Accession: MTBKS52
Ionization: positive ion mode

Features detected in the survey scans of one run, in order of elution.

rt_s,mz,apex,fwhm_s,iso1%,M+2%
117,184.988,1.5e1,4,-,-
118,205.036,3.8e1,3,-,-
118,462.243,1.4e1,3,-,-
118,143.953,1.1e1,8,-,-
120,229.158,3.4e1,3,-,-
121,219.131,2.6e1,4,-,-
122,241.152,3.3e1,3,-,-
122,116.073,2.0e1,3,-,-
122,288.203,1.4e1,3,-,-
122,112.962,1.1e1,5,-,-
123,284.098,5.3e1,2,-,-
125,186.074,1.8e1,5,-,-
127,111.020,1.5e1,11,-,-
129,145.925,1.7e1,3,-,-
129,171.030,1.6e1,2,-,-
130,143.962,1.1e1,3,-,-
131,113.964,5.6e1,23,-,-
131,128.951,4.4e1,15,-,-
131,268.103,1.4e1,6,-,-
131,115.964,1.3e1,6,-,-
131,117.935,1.2e1,8,-,-
131,186.956,2.9e1,8,-,-
133,141.959,6.1e1,21,-,-
133,114.072,1.1e1,10,-,-
134,150.056,1.7e1,2,-,-
135,307.078,2.0e1,3,-,-
137,209.046,1.7e1,2,-,-
138,111.020,1.9e1,7,-,-
141,112.961,1.2e1,4,-,-
141,111.982,1.2e1,8,-,-
141,158.005,1.1e1,4,-,-
143,112.957,1.5e1,7,-,-
143,179.051,1.6e1,3,-,-
143,115.965,1.1e1,8,-,-
143,117.934,1.1e1,6,-,-
144,141.957,5.5e1,9,-,-
144,143.034,1.1e1,2,-,-
144,114.973,1.8e1,8,-,-
145,202.951,1.2e1,3,-,-
146,186.956,3.2e1,6,-,-
147,115.967,1.4e1,7,-,-
148,141.962,4.8e1,10,-,-
148,169.054,2.0e1,3,-,-
148,158.003,1.4e1,7,-,-
149,145.934,1.9e1,5,-,-
151,111.021,2.2e1,10,-,-
152,189.954,4.1e1,3,-,-
152,191.971,1.2e1,2,-,-
153,167.093,6.7e1,4,-,-
153,121.086,5.2e1,3,-,-
154,149.062,2.0e1,3,-,-
154,128.953,6.0e1,35,-,-
154,186.959,2.7e1,8,-,-
154,188.041,2.1e1,2,-,-
155,137.062,5.9e1,4,-,-
156,434.163,4.8e1,4,-,-
157,117.937,1.2e1,3,-,-
157,221.083,1.4e1,5,-,-
158,186.959,2.6e1,4,-,-
158,112.960,1.5e1,7,-,-
159,113.963,5.3e1,5,-,-
159,141.960,5.1e1,10,-,-
159,159.966,1.4e1,4,-,-
160,186.953,3.0e1,3,-,-
160,111.984,1.1e1,3,-,-
161,158.003,1.1e1,5,-,-
162,422.156,2.8e1,4,-,-
164,219.135,7.1e1,2,-,-
164,141.959,3.8e1,7,-,-
165,177.064,1.3e1,4,-,-
165,114.073,1.5e1,4,-,-
167,149.954,1.1e1,6,-,-
167,308.089,5.2e1,5,-,-
168,145.929,2.0e1,9,-,-
168,115.969,1.1e1,6,-,-
169,110.015,1.2e1,5,-,-
170,186.958,3.7e1,10,-,-
171,128.952,5.5e1,34,-,-
173,111.020,2.5e1,16,-,-
174,111.982,1.6e1,3,-,-
175,363.165,3.8e1,2,-,-
176,145.931,2.4e1,6,-,-
176,475.182,5.8e1,4,-,-
177,156.968,1.1e1,3,-,-
177,168.067,1.5e1,3,-,-
177,229.151,1.4e1,5,-,-
178,114.074,1.4e1,9,-,-
179,186.960,3.3e1,4,-,-
180,111.980,1.3e1,6,-,-
181,186.957,3.3e1,4,-,-
182,298.096,5.6e1,3,-,-
182,158.003,1.3e1,6,-,-
183,159.960,1.3e1,5,-,-
184,131.968,1.1e1,3,-,-
185,112.015,1.1e1,6,-,-
186,231.173,3.4e1,4,-,-
186,115.964,1.5e1,4,-,-
186,141.959,5.0e1,36,-,-
186,117.935,1.7e1,5,-,-
187,229.158,3.7e1,5,-,-
187,110.018,1.1e1,7,-,-
187,154.994,1.1e1,4,-,-
188,265.155,2.6e1,4,-,-
188,145.936,1.8e1,4,-,-
190,186.961,4.2e1,3,-,-
191,156.973,1.3e1,4,-,-
191,115.959,1.1e1,3,-,-
191,114.970,1.7e1,4,-,-
192,192.066,1.9e1,4,-,-
193,145.931,2.0e1,4,-,-
194,113.058,1.1e1,3,-,-
194,307.173,6.7e1,2,-,-
198,171.992,1.1e1,3,-,-
199,112.017,1.3e1,8,-,-
199,110.013,1.1e1,4,-,-
200,265.157,4.2e1,4,-,-
200,186.959,3.5e1,8,-,-
201,758.212,2.6e1,4,-,-
202,730.165,4.7e1,4,-,-
202,112.014,1.2e1,6,-,-
202,114.070,1.2e1,6,-,-
203,171.994,1.4e1,4,-,-
204,113.965,6.8e1,89,-,-
204,145.930,2.0e1,7,-,-
204,115.965,1.1e1,8,-,-
204,100.508,1.1e1,12,-,-
205,128.952,5.9e1,16,-,-
205,341.142,1.3e1,2,-,-
205,141.961,5.2e1,10,-,-
208,788.225,2.4e1,3,-,-
208,111.983,2.0e1,21,-,-
208,169.973,1.5e1,5,-,-
210,110.020,1.1e1,9,-,-
211,611.162,5.3e1,4,-,-
213,233.981,1.7e1,3,-,-
213,691.112,1.2e1,4,-,-
214,347.134,5.3e1,3,-,-
214,743.195,1.7e1,3,-,-
214,112.015,1.5e1,6,-,-
214,377.186,1.2e1,3,-,-
214,439.191,2.3e1,5,-,-
216,597.143,1.7e1,5,-,-
216,114.979,1.2e1,2,-,-
216,613.138,6.8e1,3,-,-
216,680.063,2.8e1,4,-,-
217,603.135,6.0e1,4,-,-
217,436.176,5.4e1,11,-,-
217,579.133,5.3e1,3,-,-
217,635.063,2.7e1,4,-,-
217,564.147,1.1e1,4,-,-
218,438.190,6.6e1,4,-,-
218,128.950,5.2e1,4,-,-
219,177.055,3.9e1,4,-,-
219,186.956,4.0e1,13,-,-
220,449.109,4.3e1,5,-,-
221,112.965,1.8e1,3,-,-
221,212.162,1.3e1,3,-,-
221,154.989,1.4e1,3,-,-
221,149.957,1.1e1,4,-,-
222,111.019,3.1e1,16,-,-
222,115.965,1.6e1,4,-,-
223,401.159,3.9e1,2,-,-
223,621.224,1.5e1,2,40,-
223,112.018,1.4e1,7,-,-
224,437.195,2.3e1,3,-,-
224,112.014,1.4e1,5,-,-
225,114.972,2.0e1,9,-,-
226,141.960,4.6e1,9,-,-
226,145.930,1.8e1,4,-,-
227,186.958,3.7e1,11,-,-
228,112.017,1.5e1,2,-,-
228,433.112,1.2e1,3,-,-
228,613.142,6.3e1,4,-,-
228,141.959,4.5e1,9,-,-
228,579.137,4.4e1,5,-,-
228,597.148,3.5e1,3,-,-
229,318.032,1.4e1,4,-,-
229,680.070,3.0e1,4,-,-
230,115.969,1.2e1,6,-,-
232,634.062,6.4e1,3,62,-
232,169.981,1.5e1,4,-,-
232,158.001,1.3e1,5,-,-
232,473.256,1.1e1,4,-,-
232,580.138,6.9e1,7,-,-
232,409.186,3.4e1,2,-,-
232,1162.301,2.4e1,5,-,-
232,604.130,1.7e1,6,-,-
232,111.987,1.4e1,7,-,-
232,207.137,1.4e1,2,-,-
232,110.019,1.3e1,18,-,-
233,587.140,5.4e1,4,-,-
235,627.160,4.9e1,4,-,-
235,209.155,4.2e1,4,-,-
235,613.717,4.1e1,3,-,-
235,645.159,1.6e1,4,-,-
236,545.039,2.8e1,4,-,-
236,448.084,1.3e1,3,-,-
238,640.768,1.5e1,3,-,-
238,112.012,1.2e1,6,-,-
238,117.938,1.1e1,4,-,-
